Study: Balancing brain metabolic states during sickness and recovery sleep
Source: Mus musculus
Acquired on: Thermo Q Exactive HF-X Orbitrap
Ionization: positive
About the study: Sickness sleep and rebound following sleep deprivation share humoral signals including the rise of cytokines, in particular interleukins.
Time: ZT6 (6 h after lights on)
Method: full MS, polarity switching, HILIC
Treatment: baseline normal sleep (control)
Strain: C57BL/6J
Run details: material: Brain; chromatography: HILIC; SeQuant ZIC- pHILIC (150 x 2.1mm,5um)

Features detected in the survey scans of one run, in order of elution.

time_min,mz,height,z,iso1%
19.30,221.1535,1.3e5,-,-
19.30,264.1955,1.2e5,-,-
19.32,247.1803,2.2e6,1,15
19.32,233.1899,1.7e6,1,18
19.32,572.4879,1.2e6,1,36
19.32,250.1799,8.0e5,-,-
19.32,200.2008,6.0e5,-,-
19.32,172.1695,4.8e5,-,-
19.32,284.2944,4.2e5,-,-
19.32,186.1852,4.1e5,-,-
19.32,222.1851,3.6e5,-,-
19.32,165.1274,2.3e5,-,-
19.32,179.1430,2.3e5,-,-
19.32,220.1694,2.2e5,-,-
19.32,549.4120,2.2e5,-,-
19.32,313.2733,2.1e5,-,-
19.32,223.1803,2.0e5,-,-
19.32,130.9665,2.0e5,-,-
19.32,237.1960,1.9e5,-,-
19.32,196.1696,1.9e5,-,-
19.32,626.5349,1.7e5,-,-
19.32,339.2889,1.7e5,-,-
19.32,214.2164,1.7e5,-,-
19.32,226.2164,1.7e5,-,-
19.32,600.5190,1.6e5,-,-
19.32,628.5506,1.5e5,-,-
19.32,144.1383,1.4e5,-,-
19.34,249.1959,5.5e5,-,-
19.34,219.0473,4.5e5,-,-
19.34,236.0738,3.9e5,-,-
19.34,191.1430,3.4e5,-,-
19.34,205.1587,3.1e5,-,-
19.34,313.1193,2.8e5,-,-
19.34,156.1383,2.0e5,-,-
19.34,548.5035,1.3e5,-,-
19.34,308.1675,1.2e5,-,-
19.36,144.9821,2.7e6,1,4
19.36,268.0141,3.6e5,-,-
19.36,265.1908,1.8e5,-,-
19.36,654.5659,1.6e5,-,-
19.38,250.9876,1.2e6,-,-
19.38,122.0964,6.1e5,-,-
19.38,311.1639,3.3e5,-,-
19.38,638.5714,1.6e5,-,-
19.40,193.0971,2.2e5,-,-
19.40,261.1959,1.9e5,-,-
19.48,195.1127,4.9e5,-,-
19.48,181.1698,1.8e5,-,-
19.48,656.5819,1.3e5,-,-
19.48,367.1324,1.2e5,-,-
19.50,792.6703,1.3e5,-,-
19.55,194.0845,2.4e6,-,-
19.59,274.2736,2.1e5,-,-
19.61,792.7062,1.2e5,1,55
19.63,820.7378,1.4e5,-,-
19.69,194.0845,2.3e6,-,-
19.71,794.7223,1.4e5,-,-
19.77,822.7539,1.8e5,1,59
19.77,85.0508,1.5e5,-,-
19.78,900.8006,1.7e5,-,-
19.78,848.7694,1.5e5,1,58
19.78,808.7380,1.3e5,-,-
19.82,193.1223,1.4e5,-,-
19.84,164.9706,1.6e5,-,-
19.86,202.1800,4.9e5,-,-
19.86,877.8039,2.2e5,-,-
19.88,902.8161,1.3e6,-,-
19.88,904.8243,2.9e5,-,-
19.88,125.0110,1.9e5,-,-
19.88,874.7848,1.5e5,-,-
19.90,194.0845,2.1e6,-,-
19.92,876.8006,3.7e5,-,-
19.94,369.3511,1.8e5,1,33
19.96,903.8194,8.4e5,-,-
19.96,905.8338,1.3e5,-,-
19.98,193.0018,2.4e5,-,-
20.17,850.7852,1.2e5,-,-
20.30,396.9156,1.3e5,-,-
20.40,194.0846,1.5e6,-,-
20.44,242.2839,1.2e5,-,-
20.57,85.0760,3.0e5,-,-
20.57,136.0869,1.2e5,-,-
20.69,180.9816,1.4e5,-,-
20.80,214.2528,2.3e5,-,-
20.82,85.0760,1.9e6,-,-
20.82,194.0845,1.4e6,-,-
20.82,110.0713,4.3e5,-,-
20.82,103.0866,4.2e5,-,-
20.82,97.0760,2.4e5,-,-
20.82,76.0393,1.5e5,-,-
20.82,115.0868,1.2e5,-,-
20.90,207.0174,1.3e5,-,-
20.94,194.0845,1.4e6,-,-
20.94,110.0713,4.3e5,-,-
21.15,85.0760,1.1e6,-,-
21.26,194.0845,1.6e6,-,-
21.26,136.0869,2.7e5,-,-
21.30,85.0760,1.5e6,-,-
21.30,112.0869,1.1e6,-,-
21.30,110.0713,9.7e5,-,-
21.30,122.0713,6.4e5,-,-
21.30,103.0866,6.0e5,-,-
21.30,137.0822,2.9e5,-,-
21.30,125.0821,2.2e5,-,-
21.30,142.0975,1.6e5,-,-
21.30,149.0823,1.6e5,-,-
21.30,167.0927,1.5e5,-,-
21.30,102.0662,1.4e5,-,-
21.30,179.0927,1.2e5,-,-
21.32,98.0713,1.0e6,-,-
21.32,113.0709,5.2e5,-,-
21.32,97.0760,4.7e5,-,-
21.32,140.0818,4.2e5,-,-
21.32,130.0975,1.3e5,-,-
21.32,154.0974,1.2e5,-,-
21.44,135.1015,3.2e6,-,-
21.47,123.0666,2.4e5,-,-
21.57,194.0845,1.7e6,-,-
21.61,85.0760,9.5e5,-,-
21.63,104.1069,5.6e5,-,-
21.70,194.0845,1.6e6,-,-
21.72,111.0804,2.9e5,-,-
21.74,87.0553,2.0e5,-,-
21.76,85.0760,1.6e6,-,-
21.76,112.0869,5.5e5,-,-
21.76,103.0866,3.9e5,-,-
21.76,126.1025,3.2e5,-,-
21.76,76.0393,1.6e5,-,-
21.76,111.0917,1.5e5,-,-
21.76,138.1026,1.4e5,-,-
21.76,128.0819,1.3e5,-,-
21.76,115.0866,1.2e5,-,-
21.91,85.0760,5.8e5,-,-
21.93,194.0845,1.8e6,-,-
21.93,73.0760,5.1e5,-,-
21.93,140.0819,5.1e5,-,-
21.93,137.0822,2.9e5,-,-
21.93,123.0665,2.4e5,-,-
21.93,152.0818,2.0e5,-,-
21.93,154.0975,1.5e5,-,-
22.09,230.2476,1.6e5,-,-
22.09,117.0698,1.5e5,-,-
22.12,104.0705,2.6e6,-,-
22.12,137.0821,2.1e5,-,-
22.12,126.0661,1.6e5,-,-
22.14,85.0760,1.3e6,-,-
22.14,98.0712,1.1e6,-,-
22.14,112.0868,1.1e6,-,-
22.14,126.1025,6.4e5,-,-
22.14,110.0712,5.9e5,-,-
22.14,122.0712,4.4e5,-,-
22.14,97.0760,4.2e5,-,-
22.14,109.0760,2.5e5,-,-
22.14,136.0868,2.3e5,-,-
22.14,128.1183,1.8e5,-,-
22.24,85.0760,2.4e6,-,-
22.24,101.0346,2.4e5,-,-
22.24,76.0392,2.1e5,-,-
22.26,194.0845,2.2e6,-,-
22.35,112.0868,6.2e5,-,-
22.41,85.0760,2.0e6,-,-
22.41,110.0712,5.7e5,-,-
22.41,115.0865,1.8e5,-,-
22.41,228.2684,1.2e5,-,-
22.43,99.0804,1.2e5,-,-
22.49,85.0760,1.6e6,-,-
22.58,85.0760,3.5e6,-,-
22.58,194.0845,2.3e6,-,-
22.58,103.0865,1.0e6,-,-
22.58,98.0713,9.2e5,-,-
22.58,112.0869,7.8e5,-,-
22.58,110.0713,7.1e5,-,-
22.58,126.1026,5.5e5,-,-
22.58,84.0556,5.2e5,-,-
22.58,97.0760,4.0e5,-,-
22.58,122.0712,3.7e5,-,-
22.58,76.0393,3.1e5,-,-
22.58,153.1134,2.8e5,-,-
22.58,87.0553,2.5e5,-,-
22.58,128.0818,2.3e5,-,-
22.58,137.0822,2.1e5,-,-
22.58,130.0974,1.6e5,-,-
22.58,138.1026,1.5e5,-,-
22.58,115.0501,1.5e5,-,-
22.58,149.0822,1.4e5,-,-
22.58,142.0975,1.2e5,-,-
22.60,104.0705,2.9e6,-,-
22.60,212.0891,1.3e5,-,-
22.68,212.0984,3.1e5,-,-
22.70,212.1018,1.3e5,-,-
22.74,110.0713,5.6e5,-,-
22.77,124.0969,1.5e6,-,-
22.93,85.0759,1.2e6,-,-
22.93,98.0712,1.1e6,-,-
22.93,110.0712,4.8e5,-,-
22.93,163.0976,1.2e5,-,-
23.02,212.0893,1.3e5,-,-
23.08,104.0705,3.2e6,-,-
23.08,85.0759,7.6e5,-,-
23.08,97.0647,2.3e5,-,-
23.14,217.1069,2.4e6,-,-
23.16,194.0844,2.7e6,-,-
23.21,194.0844,2.9e6,-,-
23.21,217.1069,2.4e6,-,-
23.21,152.1281,1.8e6,-,-
23.23,110.0712,4.1e5,-,-
23.23,122.0712,2.7e5,-,-
23.23,200.2370,1.7e5,-,-
23.23,103.0865,1.7e5,-,-
23.23,212.0889,1.6e5,-,-
23.33,124.0969,1.7e6,-,-
23.44,85.0760,1.0e6,-,-
23.44,112.0869,6.4e5,-,-
23.44,110.0712,6.0e5,-,-
23.44,97.0760,3.6e5,-,-
23.48,130.1590,1.9e6,-,-
23.54,194.0845,3.1e6,-,-
23.56,85.0760,2.9e6,-,-
23.56,98.0712,2.0e6,-,-
23.56,130.1590,1.9e6,-,-
23.56,112.0869,1.4e6,-,-
23.56,166.0974,1.3e6,-,-
23.56,110.0712,1.1e6,-,-
23.56,122.0712,8.6e5,-,-
23.56,140.0818,8.6e5,-,-
23.56,97.0760,8.5e5,-,-
23.56,84.0556,7.9e5,-,-
23.56,137.0822,5.0e5,-,-
23.56,136.0868,4.9e5,-,-
23.56,163.0978,4.4e5,-,-
23.56,125.0821,3.8e5,-,-
23.56,109.0760,3.5e5,-,-
23.56,126.0662,3.2e5,-,-
23.56,115.0865,3.0e5,-,-
23.56,167.0927,2.9e5,-,-
23.56,101.0345,2.8e5,-,-
23.56,87.0553,2.5e5,-,-
23.56,138.0661,2.4e5,-,-
23.56,128.1185,2.2e5,-,-
23.56,102.0661,2.2e5,-,-
23.58,190.1072,1.2e6,-,-
23.58,152.0818,2.5e5,-,-
23.63,98.0712,1.5e6,-,-
23.63,112.0869,9.7e5,-,-
23.63,140.0818,8.2e5,-,-
23.63,137.0822,7.4e5,-,-
23.63,136.0869,3.3e5,-,-
23.63,176.0926,2.1e5,-,-
23.63,150.0661,2.1e5,-,-
23.63,202.1080,1.8e5,-,-
23.63,232.1182,1.4e5,-,-
23.69,111.0804,3.3e5,-,-
23.71,213.0945,1.4e5,-,-
23.73,98.0712,1.4e6,-,-
23.73,112.0868,5.5e5,-,-
23.73,122.0712,4.0e5,-,-
23.73,117.0657,1.5e5,-,-
23.75,85.0759,2.9e6,-,-
23.75,83.0603,1.6e6,-,-
23.75,110.0712,6.5e5,-,-
23.75,84.0556,5.4e5,-,-
23.75,97.0760,2.7e5,-,-
23.75,101.0345,2.7e5,-,-
23.75,115.0502,1.8e5,-,-
23.75,130.0974,1.2e5,-,-
23.79,194.0844,3.2e6,-,-
23.84,85.0760,3.0e6,-,-
23.84,98.0713,1.4e6,-,-
23.84,101.0709,1.2e6,-,-
23.84,112.0869,8.0e5,-,-
23.84,99.0553,7.4e5,-,-
23.84,110.0713,6.4e5,-,-
23.84,84.0556,4.3e5,-,-
23.84,97.0760,4.0e5,-,-
23.84,140.0818,3.5e5,-,-
23.84,87.0553,2.8e5,-,-
23.84,136.0869,2.4e5,-,-
23.84,115.0866,2.3e5,-,-
23.84,212.0890,1.8e5,-,-
23.84,167.0927,1.4e5,-,-
23.86,122.0713,4.4e5,-,-
23.86,163.0978,2.5e5,-,-
23.86,148.0869,1.3e5,-,-
23.88,97.0647,1.9e5,-,-
23.94,98.0712,1.5e6,-,-
23.94,112.0868,1.1e6,-,-
23.94,85.0759,7.5e5,-,-
23.94,110.0712,6.8e5,-,-
23.94,122.0712,5.6e5,-,-
23.94,97.0760,5.5e5,-,-
23.94,202.1078,1.2e5,-,-
24.09,217.1069,2.6e6,-,-
24.09,85.0759,7.4e5,-,-
24.11,194.0844,3.4e6,-,-
24.15,124.0968,1.9e6,-,-
24.21,130.1590,2.2e6,-,-
24.21,85.0760,8.0e5,-,-
24.25,128.1090,1.3e5,-,-
24.28,85.0760,5.9e5,-,-
24.28,110.0712,5.2e5,-,-
24.28,122.0712,4.3e5,-,-
24.28,97.0760,3.1e5,-,-
24.34,123.0664,1.3e5,-,-
24.36,212.0891,2.0e5,-,-
24.40,98.0712,1.1e6,-,-
24.40,85.0760,7.9e5,-,-
24.40,112.0869,6.7e5,-,-
24.40,110.0713,5.5e5,-,-
24.40,103.0865,2.5e5,-,-
24.40,163.0977,2.1e5,-,-
24.40,128.0819,1.2e5,-,-
24.44,97.0647,2.2e5,-,-
24.53,118.0862,2.9e6,-,-
24.55,130.1590,2.3e6,-,-
24.55,124.0967,1.7e6,-,-
24.57,217.1069,2.5e6,-,-
24.59,98.0712,1.1e6,-,-
24.59,85.0760,1.0e6,-,-
24.59,110.0712,5.9e5,-,-
24.59,97.0760,3.7e5,-,-
24.59,115.0867,1.2e5,-,-
24.67,212.0896,1.9e5,-,-
24.70,137.0821,1.5e5,-,-
24.78,85.0760,1.1e6,-,-
24.78,112.0868,4.5e5,-,-
24.78,103.0865,3.1e5,-,-
24.80,190.1073,1.7e6,-,-
24.80,132.1018,1.4e6,-,-
24.89,217.1069,2.4e6,-,-
24.95,85.0759,1.4e6,-,-
25.01,190.1072,1.6e6,-,-
25.01,110.0712,6.0e5,-,-
25.01,111.0804,3.2e5,-,-
25.03,212.0900,1.7e5,-,-
25.05,124.0969,1.5e6,-,-
25.07,85.0759,2.3e6,-,-
25.07,115.0501,1.3e5,-,-
25.09,97.0647,1.8e5,-,-
25.18,98.0712,2.3e6,-,-
25.18,85.0760,1.7e6,-,-
25.18,112.0868,1.5e6,-,-
25.18,110.0712,1.2e6,-,-
25.18,122.0712,9.3e5,-,-
25.18,99.0552,7.9e5,-,-
25.18,126.1025,7.3e5,-,-
25.18,97.0760,6.9e5,-,-
25.18,84.0556,6.9e5,-,-
25.18,140.0818,6.1e5,-,-
25.18,136.0869,5.5e5,-,-
25.18,137.0821,5.3e5,-,-
25.18,103.0865,4.4e5,-,-
25.18,163.0977,4.3e5,-,-
25.18,125.0821,3.1e5,-,-
25.18,176.0924,2.4e5,-,-
25.18,212.0888,2.2e5,-,-
25.18,115.0865,2.1e5,-,-
25.18,192.1237,2.0e5,-,-
25.18,202.1081,2.0e5,-,-
25.18,167.0927,2.0e5,-,-
25.18,179.0926,1.9e5,-,-
25.18,148.0868,1.3e5,-,-
25.20,190.1072,1.7e6,-,-
25.31,111.0803,3.1e5,-,-
25.35,85.0759,2.6e6,-,-
25.35,98.0712,1.2e6,-,-
25.35,112.0868,7.8e5,-,-
25.35,110.0712,7.7e5,-,-
25.35,125.0820,3.7e5,-,-
25.35,122.0712,3.6e5,-,-
25.35,137.0821,3.3e5,-,-
25.35,102.0661,1.9e5,-,-
25.35,115.0864,1.4e5,-,-
25.37,212.0981,5.6e5,-,-
25.39,124.0967,2.1e6,-,-
25.39,99.0803,1.2e5,-,-
25.56,85.0759,2.3e6,-,-
25.62,217.1068,2.6e6,-,-
25.66,212.0985,5.0e5,-,-
25.66,212.1022,2.0e5,-,-
25.68,85.0760,2.3e6,-,-
25.68,98.0712,1.8e6,-,-
25.68,112.0868,1.4e6,-,-
25.68,110.0712,1.3e6,-,-
25.68,122.0712,7.8e5,-,-
25.68,97.0760,7.3e5,-,-
25.68,84.0556,6.5e5,-,-
25.68,140.0817,5.4e5,-,-
25.68,137.0821,4.5e5,-,-
25.68,136.0869,4.5e5,-,-
25.68,149.0821,3.1e5,-,-
25.68,125.0821,3.0e5,-,-
25.68,101.0345,2.7e5,-,-
25.68,212.0888,2.4e5,-,-
25.68,115.0865,2.0e5,-,-
25.68,167.0926,1.9e5,-,-
25.68,179.0927,1.6e5,-,-
25.68,130.0974,1.4e5,-,-
25.68,123.0664,1.2e5,-,-
25.73,118.0861,3.4e6,-,-
25.73,190.1072,1.8e6,-,-
